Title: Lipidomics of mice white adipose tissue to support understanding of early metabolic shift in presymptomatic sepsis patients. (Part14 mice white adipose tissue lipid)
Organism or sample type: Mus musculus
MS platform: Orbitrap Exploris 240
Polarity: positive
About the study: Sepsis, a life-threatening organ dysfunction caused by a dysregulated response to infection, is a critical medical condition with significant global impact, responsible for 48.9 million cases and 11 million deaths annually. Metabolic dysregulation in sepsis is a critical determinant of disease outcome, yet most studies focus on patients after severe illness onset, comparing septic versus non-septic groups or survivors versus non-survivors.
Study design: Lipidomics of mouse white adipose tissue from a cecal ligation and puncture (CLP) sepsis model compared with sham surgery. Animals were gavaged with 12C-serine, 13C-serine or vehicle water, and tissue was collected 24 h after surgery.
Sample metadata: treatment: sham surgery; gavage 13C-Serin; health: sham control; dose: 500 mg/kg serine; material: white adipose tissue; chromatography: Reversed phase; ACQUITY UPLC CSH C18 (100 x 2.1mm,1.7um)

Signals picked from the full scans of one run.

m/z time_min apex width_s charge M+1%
313.274 13.30 1.4e6 3 - -
785.583 13.30 1.2e6 5 - -
664.624 13.30 1.1e6 4 - -
818.100 13.30 9.7e5 4 - -
687.553 13.30 8.7e5 4 - -
799.669 13.31 5.1e6 5 1 50
212.237 13.31 4.9e6 4 1 13
688.590 13.31 2.7e6 6 1 35
615.498 13.31 2.5e6 5 1 46
1297.344 13.31 2.3e6 3 1 101
491.446 13.31 1.9e6 4 - -
1296.343 13.31 1.5e6 3 - -
852.251 13.31 9.9e5 6 - -
780.589 13.31 9.8e5 4 - -
779.240 13.31 8.6e5 8 - -
774.253 13.32 2.9e6 4 1 77
808.666 13.32 1.8e6 5 1 59
822.601 13.32 1.3e6 5 1 65
1224.324 13.32 1.3e6 3 1 77
990.236 13.32 1.2e6 7 - -
832.236 13.32 1.1e6 4 - -
648.592 13.32 1.0e6 5 - -
1222.324 13.32 9.4e5 5 1 106
790.467 13.32 8.3e5 6 - -
835.617 13.32 7.5e5 7 - -
773.656 13.33 2.9e6 5 1 55
708.557 13.33 2.2e6 4 1 42
625.519 13.33 2.1e6 4 - -
509.493 13.33 1.8e6 5 1 42
746.607 13.33 1.7e6 5 1 56
798.591 13.33 1.5e6 5 - -
1116.333 13.33 1.2e6 5 - -
819.604 13.33 1.1e6 8 - -
739.549 13.33 8.4e5 8 - -
385.274 13.34 6.4e6 4 1 29
706.598 13.34 4.7e6 4 1 53
647.501 13.34 3.0e6 4 1 53
503.446 13.34 2.8e6 4 1 38
762.660 13.34 2.5e6 4 1 54
813.684 13.34 1.7e6 5 1 55
776.618 13.34 1.5e6 3 1 42
582.582 13.34 1.4e6 4 - -
711.554 13.34 1.4e6 5 - -
240.269 13.34 1.1e6 4 - -
652.587 13.35 5.2e6 6 1 47
341.305 13.35 4.8e6 6 1 24
694.598 13.35 3.4e6 5 1 41
519.477 13.35 2.5e6 4 1 38
617.455 13.35 2.1e6 5 1 35
618.546 13.35 1.8e6 4 1 37
750.661 13.35 1.6e6 5 1 68
579.497 13.35 9.7e5 5 - -
389.305 13.35 9.0e5 3 - -
675.496 13.36 2.0e6 5 1 46
736.642 13.36 1.7e6 5 1 48
848.622 13.36 8.1e5 7 - -
657.507 13.37 4.1e6 5 - -
680.581 13.37 2.8e6 5 1 49
764.676 13.37 2.4e6 10 1 55
713.566 13.37 2.0e6 4 - -
673.480 13.37 1.5e6 4 1 50
772.621 13.37 1.5e6 5 - -
643.470 13.38 5.3e6 7 1 39
517.461 13.38 5.1e6 5 1 38
605.514 13.38 1.8e6 6 1 45
689.513 13.38 1.5e6 5 - -
696.613 13.38 1.5e6 3 1 48
605.584 13.38 1.4e6 4 1 51
892.297 13.38 1.3e6 3 1 75
965.303 13.38 1.0e6 3 - -
964.301 13.38 8.6e5 3 - -
429.300 13.38 8.2e5 3 - -
908.239 13.39 5.2e6 3 1 87
686.571 13.39 2.6e6 8 1 47
700.589 13.39 1.7e6 6 1 41
365.269 13.39 1.2e6 5 - -
668.559 13.39 1.1e6 4 - -
1028.179 13.39 7.9e5 5 1 82
570.547 13.39 7.5e5 4 - -
721.538 13.41 5.5e6 4 1 49
565.567 13.41 3.7e6 5 1 44
772.650 13.41 3.2e6 3 - -
852.654 13.41 2.8e6 6 1 54
638.656 13.41 2.7e6 5 1 50
737.511 13.41 2.2e6 3 1 56
1072.233 13.41 1.7e6 5 1 100
1163.284 13.41 9.9e5 5 1 68
1133.276 13.41 7.9e5 5 - -
711.495 13.41 7.9e5 8 - -
368.425 13.41 7.6e5 22 - -
690.567 13.42 6.9e6 9 1 47
679.470 13.42 3.4e6 7 - -
1194.314 13.42 2.1e6 6 - -
695.522 13.42 1.8e6 9 1 48
547.509 13.42 1.3e6 3 - -
848.613 13.42 1.1e6 4 1 68
824.613 13.42 1.0e6 5 - -
1162.281 13.42 7.7e5 6 - -
851.662 13.43 3.5e6 5 - -
1194.221 13.43 2.7e6 29 1 119
758.222 13.43 2.7e6 3 1 64
512.504 13.43 2.4e6 5 1 35
748.617 13.43 1.9e6 5 1 52
1086.250 13.43 1.5e6 5 1 81
665.502 13.43 9.6e5 5 - -
1051.152 13.43 8.1e5 5 1 54
704.618 13.43 8.1e5 3 - -
489.428 13.44 6.7e6 4 1 33
629.454 13.44 2.9e6 4 1 40
540.535 13.44 2.5e6 4 1 40
744.206 13.44 2.3e6 3 1 72
1252.283 13.44 2.2e6 19 1 74
682.635 13.44 1.7e6 4 1 43
665.555 13.44 1.5e6 3 - -
505.403 13.44 8.7e5 3 - -
803.669 13.45 4.9e6 4 1 64
924.270 13.45 4.9e6 3 1 75
744.615 13.45 3.4e6 6 1 54
730.599 13.45 3.3e6 4 1 49
723.496 13.45 3.2e6 4 1 54
1250.283 13.45 1.9e6 19 - -
804.590 13.45 1.6e6 4 1 33
649.517 13.47 6.6e6 4 1 40
675.496 13.47 5.1e6 4 1 50
691.470 13.47 2.1e6 4 1 50
580.530 13.47 1.8e6 5 1 42
427.284 13.47 1.7e6 4 1 23
665.492 13.47 1.6e6 3 1 53
698.571 13.47 1.5e6 3 - -
563.503 13.47 1.3e6 4 - -
311.237 13.47 1.2e6 3 - -
712.587 13.47 1.2e6 4 1 41
970.297 13.47 9.8e5 3 - -
477.467 13.47 8.9e5 3 - -
672.592 13.47 8.6e5 3 - -
754.601 13.48 1.3e6 3 1 54
493.462 13.48 1.1e6 6 - -
866.664 13.48 1.1e6 6 1 58
563.465 13.49 3.5e6 4 1 33
541.482 13.49 2.2e6 4 1 36
582.582 13.49 1.5e6 5 1 45
341.305 13.49 1.3e6 4 - -
850.271 13.49 1.0e6 5 1 49
603.535 13.49 8.3e5 4 - -
774.635 13.50 6.6e6 5 1 44
558.509 13.50 3.3e6 5 1 44
657.507 13.50 2.5e6 4 1 53
526.519 13.50 2.3e6 8 1 39
509.493 13.50 2.2e6 5 1 41
638.607 13.50 2.1e6 5 1 44
664.624 13.50 1.4e6 4 1 53
1005.166 13.50 1.3e6 3 1 85
699.496 13.50 1.2e6 7 - -
990.188 13.50 1.2e6 3 - -
562.520 13.50 9.0e5 3 - -
614.571 13.50 8.1e5 5 - -
1191.316 13.51 4.9e6 5 1 104
587.465 13.51 4.2e6 4 1 42
1012.267 13.51 4.1e6 4 1 99
1190.315 13.51 4.1e6 5 - -
1027.284 13.51 3.7e6 3 1 87
708.613 13.51 3.6e6 5 1 48
1026.283 13.51 3.3e6 4 - -
967.211 13.51 2.7e6 4 1 91
603.438 13.51 1.6e6 4 - -
991.184 13.51 1.5e6 4 1 65
481.462 13.51 1.3e6 5 1 36
1176.288 13.51 1.2e6 5 1 85
695.602 13.51 1.2e6 4 - -
673.481 13.51 1.1e6 5 - -
855.698 13.51 1.0e6 5 - -
877.160 13.51 8.7e5 9 - -
655.470 13.53 6.6e6 4 1 36
676.588 13.53 6.1e6 4 1 55
325.237 13.53 3.4e6 3 1 23
617.514 13.53 2.9e6 4 1 40
313.274 13.53 2.3e6 4 - -
568.530 13.53 1.3e6 7 - -
495.478 13.53 1.1e6 4 - -
1118.223 13.53 1.1e6 7 1 100
776.678 13.54 4.9e6 4 1 51
379.284 13.54 3.1e6 5 1 28
203.179 13.54 1.5e6 5 - -
238.253 13.54 1.3e6 5 - -
789.680 13.54 1.3e6 3 - -
807.681 13.54 1.2e6 3 1 50
649.558 13.54 9.5e5 7 - -
734.589 13.54 8.8e5 3 1 57
730.600 13.55 4.2e6 4 - -
1396.087 13.55 4.2e6 3 1 100
361.274 13.55 3.6e6 3 1 20
401.269 13.55 2.4e6 3 1 21
240.269 13.55 2.3e6 5 - -
596.598 13.55 2.3e6 3 1 53
696.556 13.55 2.1e6 8 1 44
862.287 13.55 2.1e6 3 1 57
718.598 13.55 1.6e6 4 - -
999.290 13.55 1.6e6 5 1 81
998.290 13.55 1.5e6 5 - -
788.676 13.55 1.5e6 4 - -
824.653 13.55 1.3e6 5 1 50
1326.044 13.55 1.3e6 3 1 64
592.566 13.55 1.1e6 4 - -
602.523 13.55 9.4e5 3 - -
623.501 13.55 9.3e5 4 1 53
449.363 13.55 8.6e5 3 - -
636.592 13.56 6.3e6 5 1 49
523.509 13.56 5.3e6 3 1 36
618.582 13.56 4.0e6 4 1 31
540.535 13.56 2.9e6 4 1 35
981.334 13.56 2.8e6 3 1 83
817.193 13.56 2.6e6 3 - -
980.331 13.56 2.5e6 4 - -
809.695 13.56 2.3e6 3 1 65
818.194 13.56 2.2e6 3 1 71
745.609 13.56 2.2e6 3 - -
610.576 13.56 2.0e6 4 1 49
953.301 13.56 1.8e6 4 - -
952.300 13.56 1.7e6 4 - -
548.504 13.56 1.7e6 9 1 43
601.519 13.56 1.3e6 3 - -
381.300 13.56 1.1e6 8 - -
955.301 13.56 1.1e6 3 - -
817.652 13.56 1.0e6 3 1 55
1285.276 13.56 9.9e5 5 1 99
676.623 13.56 7.6e5 6 - -
736.604 13.57 4.0e6 4 1 57
741.542 13.57 9.0e5 3 - -
545.492 13.57 8.7e5 7 - -
1388.193 13.57 7.5e5 3 - -
994.348 13.58 6.5e6 3 1 96
683.522 13.58 4.4e6 4 1 43
889.233 13.58 1.3e6 6 - -
652.500 13.58 1.1e6 3 - -
989.238 13.59 6.6e6 3 1 46
1008.348 13.59 5.7e6 3 1 93
1007.343 13.59 4.2e6 3 - -
1011.349 13.59 2.0e6 3 - -
1058.255 13.59 1.8e6 5 1 91
890.231 13.59 1.2e6 3 - -
1140.252 13.59 1.2e6 8 - -
656.561 13.59 9.1e5 3 - -
300.145 13.59 9.0e5 31 - -
584.525 13.60 6.5e6 8 - -
589.480 13.60 3.3e6 5 - -
665.513 13.60 2.2e6 5 1 42
752.557 13.60 2.2e6 4 1 57
567.498 13.60 2.1e6 10 - -
760.586 13.60 1.9e6 6 1 75
429.300 13.60 1.2e6 3 - -
257.211 13.60 7.9e5 3 - -
311.258 13.60 7.9e5 5 - -
664.552 13.61 6.1e6 3 1 38
615.496 13.61 4.0e6 5 1 54
1038.320 13.61 3.9e6 3 1 87
892.297 13.61 3.5e6 3 1 69
355.321 13.61 3.2e6 4 1 19
669.507 13.61 1.4e6 5 1 36
749.512 13.61 1.3e6 6 1 51
605.455 13.61 7.6e5 6 - -
1167.256 13.62 5.5e6 4 - -
1187.353 13.62 3.9e6 5 - -
733.538 13.62 3.7e6 6 1 53
1148.460 13.62 3.2e6 4 - -
664.620 13.62 2.7e6 6 1 45
299.062 13.62 2.4e6 5 - -
1372.359 13.62 2.0e6 3 1 68
491.446 13.62 1.9e6 4 - -
285.010 13.62 1.5e6 4 - -
1370.362 13.62 1.4e6 3 1 99
1131.303 13.62 1.3e6 3 - -
701.569 13.62 1.2e6 4 - -
631.470 13.62 1.2e6 5 - -
227.449 13.62 1.1e6 4 - -
308.026 13.62 1.0e6 3 - -
770.630 13.62 8.3e5 12 - -
445.120 13.62 8.1e5 7 - -
223.064 13.62 7.6e5 13 - -
1191.376 13.63 7.0e6 3 1 60
1147.197 13.63 7.0e6 3 - -
1148.494 13.63 5.7e6 4 - -
1147.495 13.63 4.9e6 4 - -
784.645 13.63 4.2e6 4 1 39
355.070 13.63 3.9e6 4 1 36
359.028 13.63 3.7e6 4 1 27
1113.289 13.63 3.6e6 3 - -
507.513 13.63 3.3e6 4 1 46
1148.110 13.63 3.0e6 3 - -
203.086 13.63 3.0e6 5 - -
1111.289 13.63 2.7e6 3 1 73
696.613 13.63 2.6e6 3 - -
268.978 13.63 2.1e6 4 - -
1173.338 13.63 2.0e6 4 - -
1115.287 13.63 1.9e6 3 - -
525.523 13.63 1.7e6 5 - -
287.086 13.63 1.3e6 3 - -
286.586 13.63 1.2e6 3 - -
286.837 13.63 1.1e6 3 - -
429.089 13.63 1.1e6 6 - -
339.289 13.63 1.0e6 8 - -
1172.336 13.63 9.7e5 3 - -
890.663 13.63 8.7e5 5 - -
840.646 13.63 8.1e5 8 - -
225.043 13.63 8.1e5 4 - -
287.335 13.63 7.8e5 3 - -
780.590 13.64 4.0e6 5 1 52
738.549 13.64 2.8e6 52 - -
1251.284 13.64 2.3e6 27 - -
355.284 13.64 1.5e6 8 - -
1254.281 13.64 1.3e6 5 - -
652.587 13.64 1.2e6 10 - -
570.510 13.64 8.1e5 6 - -
831.694 13.65 2.4e6 4 - -
741.543 13.65 1.9e6 3 1 53
828.692 13.65 1.3e6 4 - -
763.663 13.65 1.2e6 4 - -
735.697 13.66 1.7e6 3 - -
688.586 13.66 1.3e6 5 - -
981.335 13.66 1.3e6 4 - -
566.550 13.66 1.0e6 6 - -
818.194 13.66 9.7e5 3 - -
698.571 13.66 9.6e5 6 - -
1191.312 13.68 6.3e6 4 1 97
596.597 13.68 6.3e6 3 1 42
620.561 13.68 6.2e6 4 1 54
540.535 13.68 6.1e6 3 1 34
1190.311 13.68 4.9e6 5 - -
1138.252 13.68 4.2e6 5 1 49
750.660 13.68 4.1e6 5 1 55
651.496 13.68 3.8e6 5 1 40
493.462 13.68 3.4e6 5 1 29
764.678 13.68 3.2e6 3 1 39
814.284 13.68 3.1e6 3 1 65
625.517 13.68 2.9e6 3 1 43
743.557 13.68 2.2e6 4 1 51
667.472 13.68 2.1e6 3 - -
403.284 13.68 1.8e6 4 - -
809.651 13.68 1.8e6 4 - -
545.490 13.68 1.6e6 4 1 35
568.566 13.68 1.6e6 3 - -
582.583 13.68 1.3e6 3 - -
1118.224 13.68 1.2e6 3 1 70
1164.282 13.68 1.1e6 3 - -
1298.343 13.68 1.1e6 9 1 76
614.535 13.68 8.2e5 3 - -
586.541 13.69 5.3e6 4 1 42
591.496 13.69 4.9e6 4 1 38
1160.002 13.69 9.4e5 3 - -
1260.032 13.69 9.2e5 3 - -
607.470 13.69 8.5e5 3 - -
657.486 13.70 6.4e6 4 1 38
551.503 13.70 5.1e6 4 1 42
619.529 13.70 3.5e6 5 1 57
684.240 13.70 1.5e6 3 - -
826.675 13.70 1.3e6 4 1 56
685.239 13.70 1.1e6 3 - -
1287.270 13.70 7.6e5 7 - -
742.282 13.71 4.1e6 3 1 66
596.526 13.71 3.3e6 5 1 49
1132.272 13.71 2.8e6 3 1 101
379.284 13.71 2.8e6 4 1 31
646.576 13.71 2.4e6 3 1 44
1290.045 13.71 1.7e6 3 1 83
629.552 13.71 1.4e6 3 1 63
1320.055 13.71 1.3e6 3 - -
411.347 13.71 1.3e6 3 - -
892.744 13.71 1.1e6 3 - -
682.635 13.71 8.7e5 5 - -
658.576 13.71 8.5e5 4 - -
706.634 13.71 7.7e5 4 - -
601.480 13.71 7.5e5 11 - -
1392.189 13.71 7.5e5 7 - -
800.661 13.72 5.6e6 4 1 50
1386.193 13.72 3.2e6 5 1 130
1384.087 13.72 2.9e6 3 1 80
843.700 13.72 2.7e6 3 1 77
1442.257 13.72 1.9e6 5 1 141
1448.122 13.72 1.3e6 3 - -
1354.078 13.72 1.2e6 3 1 102
341.269 13.72 8.1e5 3 - -
341.305 13.73 4.5e6 4 1 22
567.498 13.73 3.3e6 4 1 42
756.618 13.73 2.9e6 4 - -
589.481 13.73 2.8e6 4 1 44
822.652 13.73 1.8e6 4 1 49
507.477 13.73 1.3e6 3 - -
771.625 13.73 1.0e6 5 - -
782.649 13.73 9.7e5 3 - -
1450.129 13.73 8.3e5 3 - -
641.588 13.74 8.9e5 6 - -
864.645 13.74 8.2e5 4 - -
617.512 13.75 6.7e6 3 1 42
672.557 13.75 5.7e6 9 1 55
577.519 13.75 2.1e6 4 1 39
633.485 13.75 2.0e6 3 - -
846.623 13.75 1.9e6 6 1 60
572.525 13.75 1.9e6 5 1 43
628.588 13.75 1.2e6 4 - -
950.322 13.75 1.1e6 3 - -
595.529 13.75 1.1e6 3 - -
